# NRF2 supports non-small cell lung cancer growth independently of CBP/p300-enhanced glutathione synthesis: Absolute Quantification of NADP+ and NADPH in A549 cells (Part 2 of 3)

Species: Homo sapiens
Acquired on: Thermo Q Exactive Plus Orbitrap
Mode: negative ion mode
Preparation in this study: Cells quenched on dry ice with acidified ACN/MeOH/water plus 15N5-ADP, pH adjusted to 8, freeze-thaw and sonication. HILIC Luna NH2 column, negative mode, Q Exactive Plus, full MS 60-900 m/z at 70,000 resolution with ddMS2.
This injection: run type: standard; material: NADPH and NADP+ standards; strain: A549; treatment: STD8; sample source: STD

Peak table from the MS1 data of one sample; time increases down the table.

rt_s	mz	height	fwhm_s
295	73.030	4.3e5	10
296	225.004	2.6e5	5
296	93.035	7.3e4	7
297	141.006	3.9e4	7
297	448.846	2.8e4	5
297	143.021	3.0e5	7
297	172.966	8.1e4	16
298	156.944	1.1e6	3
298	172.951	9.1e4	12
298	61.021	5.3e4	1
299	173.962	3.7e4	10
300	156.944	1.2e6	3
300	132.982	4.1e5	11
300	141.012	2.9e5	13
300	154.941	1.4e5	15
300	216.986	5.6e4	23
300	155.952	3.1e4	24
300	232.913	2.9e4	3
300	73.030	4.0e5	4
300	94.981	1.1e6	10
301	76.970	3.1e5	6
301	141.030	3.9e4	16
301	217.026	3.3e4	5
302	99.007	2.3e5	2
303	141.012	2.6e5	5
303	216.982	3.6e4	16
303	141.012	2.9e5	6
303	156.944	1.2e6	3
303	73.030	3.9e5	2
303	154.956	9.7e4	7
305	175.043	9.6e5	8
305	132.982	4.2e5	6
305	76.970	3.4e5	8
305	61.021	7.1e4	3
305	157.951	3.1e4	9
305	299.013	2.7e4	3
306	141.028	4.4e4	13
306	156.944	1.1e6	4
307	99.007	2.0e5	2
307	172.951	8.8e4	12
307	172.966	7.8e4	11
308	132.982	4.0e5	3
308	61.021	6.4e4	3
309	250.360	3.6e4	1
309	410.585	4.5e4	2
309	60.020	3.9e4	1
311	94.981	1.1e6	6
312	116.929	2.5e5	22
312	376.045	3.3e4	3
313	76.970	3.3e5	3
313	172.966	8.3e4	11
313	155.951	2.9e4	8
314	61.988	1.1e6	35
314	99.007	2.5e5	3
314	172.950	9.2e4	10
314	173.962	3.6e4	7
314	156.944	1.2e6	5
314	243.033	4.7e4	12
314	172.968	3.2e4	4
315	141.030	3.6e4	5
315	141.028	4.1e4	16
317	225.004	1.5e5	7
317	73.030	4.3e5	11
317	76.970	3.3e5	4
318	132.982	4.3e5	12
318	226.007	2.6e4	3
319	94.981	1.1e6	2
319	76.970	3.2e5	5
319	141.012	2.9e5	13
320	172.951	8.1e4	4
321	216.980	3.1e4	8
321	175.043	9.2e5	2
321	172.951	8.4e4	9
322	61.021	5.9e4	7
322	142.020	1.5e6	2
322	141.034	2.8e4	14
323	99.007	2.1e5	2
323	94.981	1.1e6	4
324	173.962	3.8e4	5
324	217.027	3.5e4	8
324	141.012	2.7e5	11
325	142.020	1.5e6	2
325	94.981	1.1e6	2
325	172.966	7.2e4	8
325	232.937	3.1e4	9
325	172.969	2.8e4	3
326	299.014	3.1e4	3
326	217.035	2.7e4	20
327	132.982	4.6e5	2
327	142.020	1.5e6	2
327	352.929	6.1e4	106
327	418.901	2.7e4	17
327	94.981	1.1e6	2
328	156.944	1.2e6	8
328	175.043	9.7e5	7
328	143.021	3.2e5	2
328	76.970	3.1e5	4
328	89.025	1.5e5	140
329	216.983	3.6e4	17
329	172.966	6.9e4	8
330	156.944	1.1e6	2
330	202.030	2.6e4	4
331	94.981	1.1e6	3
331	61.988	9.7e5	5
331	175.043	8.8e5	2
331	76.970	3.0e5	2
331	243.033	3.9e4	4
331	173.962	3.4e4	21
332	73.030	3.8e5	3
332	141.005	3.8e4	11
332	299.013	3.0e4	7
333	94.981	1.1e6	3
333	141.012	3.0e5	24
333	154.941	1.3e5	14
333	172.951	7.9e4	7
333	157.951	3.0e4	4
333	216.974	2.9e4	9
333	156.944	1.1e6	4
333	73.030	4.0e5	2
333	76.970	3.4e5	6
333	270.926	2.0e5	467
335	141.013	2.9e5	11
335	156.944	1.1e6	3
335	250.361	2.9e4	6
336	132.982	4.4e5	1
336	116.929	2.3e5	12
336	99.007	2.0e5	2
336	73.030	3.9e5	2
337	96.978	3.5e4	22
337	217.026	3.0e4	6
337	175.043	9.3e5	6
337	172.966	7.2e4	6
337	141.030	3.6e4	7
338	156.944	1.1e6	2
338	94.981	1.1e6	11
338	232.937	2.9e4	8
339	61.988	9.7e5	4
339	172.951	8.3e4	13
340	285.040	4.3e4	7
340	198.954	3.7e4	22
340	196.903	3.4e4	4
343	175.043	9.2e5	6
343	61.988	9.6e5	3
343	143.021	3.1e5	4
344	141.012	3.0e5	5
345	141.008	7.0e4	1
345	216.986	6.4e4	78
345	141.028	4.8e4	11
345	216.980	3.0e4	7
345	132.982	4.6e5	3
345	116.929	2.4e5	39
345	172.965	7.5e4	9
345	217.023	4.3e4	23
346	73.030	4.1e5	6
347	94.981	1.1e6	2
347	73.030	4.1e5	4
347	99.007	2.2e5	10
348	61.988	9.8e5	5
348	141.012	2.9e5	9
348	68.996	1.2e5	62
348	76.970	3.2e5	3
349	83.025	2.1e5	94
350	61.988	9.7e5	2
350	250.361	2.8e4	3
351	232.937	2.9e4	65
351	157.036	2.9e4	18
351	202.030	2.9e4	4
351	175.043	9.8e5	9
351	132.982	4.6e5	3
351	420.092	2.5e5	9
352	419.089	1.2e6	9
352	94.981	1.1e6	7
352	143.021	3.1e5	8
352	216.983	4.1e4	9
352	217.026	3.4e4	8
352	141.002	3.2e4	8
352	285.047	2.7e4	20
353	132.982	4.6e5	4
353	209.041	6.4e4	6
353	375.099	3.0e4	7
353	243.033	4.5e4	4
354	73.030	4.2e5	6
354	76.970	3.2e5	3
355	61.988	1.0e6	5
355	216.979	2.6e4	3
356	175.043	9.4e5	3
356	142.018	2.9e4	6
356	154.958	3.3e4	2
356	156.944	1.1e6	2
356	172.951	8.4e4	9
357	94.981	1.1e6	2
357	141.029	4.1e4	9
357	216.979	3.2e4	3
358	76.970	2.9e5	2
358	202.030	3.9e4	3
359	156.944	1.1e6	2
359	61.988	1.0e6	6
359	175.043	9.5e5	3
359	76.970	3.1e5	3
359	132.982	4.4e5	4
